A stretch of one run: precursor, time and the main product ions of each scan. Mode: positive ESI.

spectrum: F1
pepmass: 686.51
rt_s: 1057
mzs: [167.0706, 173.0599, 175.0757, 177.1124, 197.1174, 227.2006, 239.1280, 492.3895, 668.4947, 686.5051]
intensities: [435, 844, 570, 374, 305, 417, 365, 333, 611, 1000]

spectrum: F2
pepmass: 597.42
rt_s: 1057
mzs: [133.0861, 167.0706, 173.0598, 175.0756, 177.1122, 197.1171, 227.2006, 228.2040, 239.1274, 580.4423]
intensities: [547, 182, 343, 185, 132, 110, 1000, 162, 114, 107]

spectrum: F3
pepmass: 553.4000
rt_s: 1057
mzs: [133.0861, 151.1118, 167.0704, 173.0598, 175.0756, 179.1067, 197.1171, 227.2006, 228.2040, 239.1275]
intensities: [372, 78, 164, 249, 138, 91, 92, 1000, 166, 78]

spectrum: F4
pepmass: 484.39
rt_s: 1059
mzs: [105.0339, 113.0601, 114.0634, 133.0860, 167.0704, 169.1010, 173.0594, 175.0755, 177.1124, 227.2006]
intensities: [314, 1000, 68, 464, 90, 49, 201, 91, 90, 108]

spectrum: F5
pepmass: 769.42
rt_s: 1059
mzs: [167.0707, 173.0600, 174.0631, 177.1123, 217.0860, 239.1277, 247.1119, 265.1221, 293.1153, 337.1429]
intensities: [70, 1000, 140, 66, 85, 62, 121, 80, 59, 113]

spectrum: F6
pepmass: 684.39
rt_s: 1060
mzs: [167.0706, 173.0600, 175.0758, 177.1124, 179.1067, 227.2006, 239.1280, 285.1116, 359.0286, 668.4950]
intensities: [480, 1000, 799, 407, 331, 528, 387, 307, 347, 633]

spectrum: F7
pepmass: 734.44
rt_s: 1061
mzs: [167.0706, 173.0599, 175.0757, 177.1124, 239.1278, 277.1803, 295.1917, 323.1859, 367.2117, 368.2150]
intensities: [275, 595, 324, 228, 237, 535, 227, 386, 1000, 232]

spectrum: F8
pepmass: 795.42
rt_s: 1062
mzs: [167.0706, 173.0598, 174.0631, 175.0757, 177.1122, 181.0861, 239.1275, 247.1117, 762.4285, 763.4321]
intensities: [124, 1000, 128, 120, 119, 169, 110, 194, 312, 166]

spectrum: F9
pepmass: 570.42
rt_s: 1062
mzs: [133.0860, 167.0704, 173.0598, 175.0756, 177.1123, 227.2005, 228.2038]
intensities: [183, 61, 78, 47, 43, 1000, 159]

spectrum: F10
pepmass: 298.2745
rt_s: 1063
mzs: [57.0707, 69.0706, 71.0863, 81.0705, 83.0861, 89.0603, 95.0861, 97.1017, 109.1015, 283.0298]
intensities: [603, 792, 495, 828, 791, 1000, 893, 667, 586, 427]

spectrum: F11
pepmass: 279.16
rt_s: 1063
mzs: [118.9428, 136.9532, 149.0233, 150.0266, 160.9894, 177.0049, 179.0000, 180.0025]
intensities: [163, 165, 619, 57, 500, 51, 1000, 59]

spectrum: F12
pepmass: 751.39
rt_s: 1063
mzs: [165.0911, 167.0707, 173.0599, 174.0632, 175.0757, 177.1123, 217.0860, 239.1278, 247.1117, 337.1424]
intensities: [82, 93, 1000, 123, 103, 99, 97, 82, 200, 95]

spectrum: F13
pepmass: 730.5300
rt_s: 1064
mzs: [167.0707, 173.0599, 175.0757, 177.1124, 239.1278, 492.3898, 536.4164, 580.4426, 712.5212, 730.5314]
intensities: [344, 821, 375, 292, 268, 329, 331, 307, 577, 1000]

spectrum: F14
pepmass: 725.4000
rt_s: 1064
mzs: [167.0706, 173.0598, 174.0631, 175.0762, 177.1123, 217.0860, 247.1117, 265.1219, 293.1151, 337.1428]
intensities: [65, 1000, 139, 52, 51, 68, 119, 79, 57, 114]

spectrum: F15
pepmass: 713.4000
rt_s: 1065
mzs: [167.0708, 173.0600, 175.0757, 197.1176, 209.1333, 219.1013, 239.1281, 241.1430, 255.1381, 301.1440]
intensities: [434, 1000, 900, 403, 367, 418, 507, 479, 994, 382]

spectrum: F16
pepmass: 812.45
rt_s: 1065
mzs: [173.0598, 174.0630, 177.1122, 211.1480, 217.0859, 239.1274, 247.1116, 265.1218, 293.1156, 337.1429]
intensities: [1000, 118, 56, 46, 76, 44, 124, 81, 59, 135]

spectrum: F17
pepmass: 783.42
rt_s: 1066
mzs: [167.0708, 173.0600, 175.0757, 177.1125, 179.1067, 197.1176, 219.1016, 239.1273, 241.1433, 255.1381]
intensities: [381, 987, 1000, 368, 343, 363, 957, 987, 727, 702]

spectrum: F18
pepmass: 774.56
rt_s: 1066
mzs: [167.0706, 173.0599, 175.0757, 177.1122, 536.4162, 580.4424, 624.4684, 668.4948, 756.5472, 774.5558]
intensities: [337, 877, 358, 342, 365, 379, 338, 287, 523, 1000]

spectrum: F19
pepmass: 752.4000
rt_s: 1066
mzs: [165.0912, 167.0707, 173.0598, 174.0631, 175.0759, 177.1123, 217.0860, 239.1275, 247.1118, 337.1427]
intensities: [82, 104, 1000, 136, 110, 101, 98, 97, 178, 88]

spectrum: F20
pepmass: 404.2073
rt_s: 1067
mzs: [69.0342, 93.0704, 105.0703, 106.0736, 111.0444, 121.0651, 122.0684, 129.0548, 147.0652, 173.0597]
intensities: [168, 74, 1000, 95, 63, 553, 54, 79, 55, 48]

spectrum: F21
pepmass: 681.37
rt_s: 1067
mzs: [167.0707, 173.0597, 174.0630, 175.0757, 177.1126, 217.0859, 247.1115, 265.1220, 293.1145, 337.1425]
intensities: [70, 1000, 134, 79, 58, 63, 112, 76, 57, 79]

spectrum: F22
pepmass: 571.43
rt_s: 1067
mzs: [133.0860, 167.0702, 173.0598, 175.0754, 177.1126, 227.2005, 228.2038]
intensities: [194, 59, 98, 55, 46, 1000, 168]

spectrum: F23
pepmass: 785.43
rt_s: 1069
mzs: [113.0602, 114.0633, 133.0862, 173.0599, 175.0756, 179.1067, 219.1015, 239.1283, 241.1436, 255.1382]
intensities: [1000, 71, 251, 152, 153, 66, 117, 68, 127, 114]

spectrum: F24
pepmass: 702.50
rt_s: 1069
mzs: [167.0707, 169.1014, 173.0600, 175.0758, 177.1124, 179.1067, 197.1174, 227.2007, 228.2041, 239.1277]
intensities: [265, 169, 490, 240, 198, 156, 152, 1000, 157, 205]

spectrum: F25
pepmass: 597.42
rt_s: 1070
mzs: [133.0861, 167.0704, 169.1008, 173.0597, 175.0755, 177.1129, 197.1175, 227.2005, 228.2041, 580.4422]
intensities: [534, 161, 101, 321, 192, 132, 121, 1000, 162, 121]

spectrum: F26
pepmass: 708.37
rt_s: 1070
mzs: [149.0598, 167.0705, 173.0598, 174.0630, 175.0760, 177.1122, 217.0860, 247.1116, 265.1214, 337.1424]
intensities: [63, 65, 1000, 134, 78, 63, 81, 195, 66, 77]

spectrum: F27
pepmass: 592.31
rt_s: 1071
mzs: [133.0861, 167.0704, 169.1010, 173.0598, 174.0631, 175.0758, 177.1124, 239.1283, 247.1116, 285.0094]
intensities: [539, 214, 116, 1000, 124, 169, 134, 120, 99, 200]

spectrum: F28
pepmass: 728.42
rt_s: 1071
mzs: [167.0706, 173.0599, 174.0632, 175.0766, 177.1123, 239.1278, 492.3895, 536.4161, 580.4423, 712.5207]
intensities: [312, 1000, 318, 308, 245, 259, 283, 288, 263, 539]

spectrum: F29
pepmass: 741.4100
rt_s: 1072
mzs: [167.0706, 173.0599, 175.0756, 177.1124, 179.1066, 197.1173, 219.1016, 239.1274, 241.1432, 255.1384]
intensities: [327, 735, 1000, 372, 294, 344, 720, 834, 575, 266]

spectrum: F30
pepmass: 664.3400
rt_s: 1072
mzs: [149.0598, 167.0703, 173.0598, 174.0632, 175.0761, 177.1128, 217.0858, 247.1118, 265.1217, 337.1425]
intensities: [62, 62, 1000, 141, 96, 57, 70, 172, 56, 58]

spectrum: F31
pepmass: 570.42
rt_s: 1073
mzs: [133.0861, 167.0705, 173.0598, 227.2006, 228.2039]
intensities: [154, 48, 59, 1000, 166]

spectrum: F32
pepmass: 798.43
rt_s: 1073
mzs: [173.0599, 175.0757, 227.1432, 237.1278, 239.1276, 255.1379, 273.1490, 283.1325, 301.1434, 345.1695]
intensities: [250, 91, 107, 129, 78, 1000, 116, 87, 430, 385]

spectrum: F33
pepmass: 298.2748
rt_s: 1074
mzs: [57.0708, 69.0707, 71.0863, 81.0705, 83.0862, 89.0603, 95.0861, 97.1017, 109.1016, 283.0300]
intensities: [643, 919, 623, 908, 917, 994, 1000, 805, 665, 438]

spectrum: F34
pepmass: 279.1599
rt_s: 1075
mzs: [57.0708, 90.9483, 118.9429, 136.9533, 149.0234, 150.0267, 160.9896, 177.0052, 179.0002, 180.0027]
intensities: [126, 59, 476, 413, 728, 72, 462, 47, 1000, 65]

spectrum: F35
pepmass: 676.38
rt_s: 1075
mzs: [105.0339, 113.0601, 114.0633, 133.0860, 167.0702, 173.0597, 175.0755]
intensities: [261, 1000, 72, 215, 48, 103, 99]

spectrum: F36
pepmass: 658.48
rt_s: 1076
mzs: [167.0706, 169.1011, 173.0598, 175.0756, 177.1124, 179.1066, 197.1174, 227.2006, 228.2040, 239.1278]
intensities: [95, 60, 177, 95, 84, 60, 49, 1000, 161, 68]

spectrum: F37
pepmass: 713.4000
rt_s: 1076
mzs: [167.0704, 173.0599, 175.0755, 197.1173, 209.1328, 219.1013, 239.1268, 241.1430, 255.1379, 301.1439]
intensities: [282, 665, 952, 317, 516, 471, 492, 388, 1000, 292]

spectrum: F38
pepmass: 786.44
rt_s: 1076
mzs: [167.0709, 173.0600, 175.0758, 177.1124, 179.1069, 197.1175, 219.1016, 239.1282, 241.1441, 255.1384]
intensities: [426, 1000, 693, 454, 370, 370, 459, 377, 620, 444]

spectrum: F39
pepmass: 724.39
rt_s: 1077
mzs: [167.0708, 169.1010, 173.0599, 174.0633, 175.0759, 177.1124, 217.0862, 239.1277, 247.1118, 337.1431]
intensities: [124, 76, 1000, 120, 101, 104, 93, 93, 106, 107]

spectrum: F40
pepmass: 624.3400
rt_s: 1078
mzs: [133.0862, 167.0707, 169.1011, 173.0600, 175.0757, 177.1124, 179.1068, 197.1175, 239.1282, 255.1384]
intensities: [1000, 333, 227, 655, 649, 268, 241, 247, 302, 257]

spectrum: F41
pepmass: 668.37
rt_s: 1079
mzs: [167.0704, 169.1009, 173.0598, 175.0756, 177.1124, 197.1173, 209.1331, 239.1275, 241.1424, 255.1379]
intensities: [500, 401, 985, 940, 446, 367, 454, 487, 376, 1000]

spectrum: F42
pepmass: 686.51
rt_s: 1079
mzs: [105.0339, 113.0601, 114.0633, 133.0860, 167.0703, 173.0598, 175.0755, 227.2005, 668.4943, 686.5040]
intensities: [273, 1000, 69, 245, 55, 155, 79, 60, 52, 46]

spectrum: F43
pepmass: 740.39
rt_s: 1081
mzs: [173.0598, 175.0755, 177.1123, 179.1067, 197.1173, 219.1015, 239.1276, 241.1434, 255.1380, 345.1693]
intensities: [758, 784, 277, 338, 406, 621, 297, 897, 1000, 261]

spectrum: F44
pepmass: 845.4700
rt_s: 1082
mzs: [175.0756, 211.1481, 215.1068, 227.1434, 237.1277, 255.1379, 273.1490, 301.1433, 302.1466, 345.1694]
intensities: [225, 271, 292, 254, 223, 534, 285, 1000, 241, 787]

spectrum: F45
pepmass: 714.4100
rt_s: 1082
mzs: [167.0707, 173.0598, 175.0755, 176.0789, 179.1066, 197.1172, 219.1015, 239.1273, 241.1434, 255.1381]
intensities: [161, 345, 1000, 148, 162, 211, 506, 453, 284, 256]

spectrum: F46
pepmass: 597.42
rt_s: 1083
mzs: [133.0860, 167.0705, 173.0597, 175.0755, 177.1124, 179.1065, 227.2004, 228.2038, 285.1115, 580.4408]
intensities: [494, 134, 304, 285, 128, 105, 1000, 149, 113, 110]

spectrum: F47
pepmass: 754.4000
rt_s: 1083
mzs: [173.0598, 175.0757, 211.1483, 227.1432, 237.1277, 255.1378, 273.1490, 283.1326, 301.1433, 345.1694]
intensities: [226, 86, 73, 97, 125, 1000, 98, 88, 434, 340]

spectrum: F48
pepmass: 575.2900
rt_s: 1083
mzs: [121.0652, 133.0861, 149.0598, 167.0704, 173.0598, 174.0632, 175.0757, 177.1123, 247.1117, 265.1219]
intensities: [75, 250, 63, 75, 1000, 130, 121, 63, 157, 60]

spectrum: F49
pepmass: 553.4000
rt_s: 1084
mzs: [133.0861, 167.0706, 173.0599, 175.0757, 177.1125, 197.1175, 227.2006, 228.2040, 239.1279, 241.1796]
intensities: [374, 122, 215, 154, 96, 74, 1000, 171, 69, 123]

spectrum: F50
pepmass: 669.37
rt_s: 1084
mzs: [167.0706, 173.0599, 175.0756, 197.1176, 199.0755, 209.1328, 219.1012, 239.1267, 241.1430, 255.1380]
intensities: [360, 762, 684, 272, 267, 702, 280, 343, 297, 1000]

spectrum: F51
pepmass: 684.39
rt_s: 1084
mzs: [167.0704, 169.1012, 173.0599, 175.0758, 177.1124, 227.2007, 239.1279, 359.0283, 492.3900, 668.4949]
intensities: [459, 327, 1000, 636, 387, 691, 395, 363, 374, 789]

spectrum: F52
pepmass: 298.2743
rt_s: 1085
mzs: [57.0708, 69.0707, 71.0863, 81.0705, 83.0862, 89.0603, 95.0861, 97.1017, 109.1016, 283.0299]
intensities: [698, 878, 609, 871, 881, 1000, 929, 762, 679, 424]

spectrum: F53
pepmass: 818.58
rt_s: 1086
mzs: [173.0600, 175.0757, 239.1279, 536.4165, 580.4423, 624.4689, 668.4950, 712.5209, 800.5741, 818.5839]
intensities: [672, 344, 287, 292, 429, 469, 412, 278, 431, 1000]

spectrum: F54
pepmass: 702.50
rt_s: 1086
mzs: [167.0708, 169.1012, 173.0600, 175.0759, 177.1125, 179.1068, 197.1176, 227.2007, 228.2041, 239.1282]
intensities: [251, 155, 454, 194, 185, 154, 132, 1000, 147, 175]

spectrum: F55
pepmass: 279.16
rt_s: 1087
mzs: [118.9428, 136.9532, 149.0233, 150.0266, 160.9895, 177.0050, 179.0001, 180.0025]
intensities: [167, 164, 667, 65, 474, 47, 1000, 60]

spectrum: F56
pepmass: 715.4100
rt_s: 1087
mzs: [151.1119, 167.0707, 173.0599, 175.0756, 176.0790, 179.1068, 197.1171, 219.1015, 239.1278, 241.1433]
intensities: [189, 202, 394, 1000, 172, 248, 394, 486, 184, 638]

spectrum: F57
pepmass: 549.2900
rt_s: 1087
mzs: [133.0861, 167.0705, 173.0598, 174.0631, 175.0763, 217.0859, 247.1117, 265.1221, 293.1160, 337.1431]
intensities: [122, 54, 1000, 136, 51, 43, 119, 79, 51, 68]

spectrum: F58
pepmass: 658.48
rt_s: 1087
mzs: [167.0706, 169.1010, 173.0599, 175.0756, 177.1124, 179.1067, 197.1174, 227.2006, 228.2039, 239.1278]
intensities: [84, 64, 161, 75, 74, 58, 49, 1000, 162, 56]

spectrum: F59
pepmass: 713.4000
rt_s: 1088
mzs: [151.1118, 173.0599, 175.0755, 179.1067, 197.1171, 219.1016, 239.1271, 241.1432, 255.1380, 301.1439]
intensities: [161, 341, 1000, 213, 358, 490, 250, 540, 399, 206]

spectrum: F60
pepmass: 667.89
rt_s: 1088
mzs: [167.0703, 169.1010, 173.0598, 175.0755, 177.1133, 209.1332, 219.1013, 239.1269, 255.1379, 359.0282]
intensities: [376, 298, 798, 848, 282, 482, 337, 512, 1000, 339]

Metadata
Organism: Theonella swinhoei
Acquired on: Q Exactive
Preparation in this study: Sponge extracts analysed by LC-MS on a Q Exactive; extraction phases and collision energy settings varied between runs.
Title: Theonella swinhoei (white chemotype)
Accession: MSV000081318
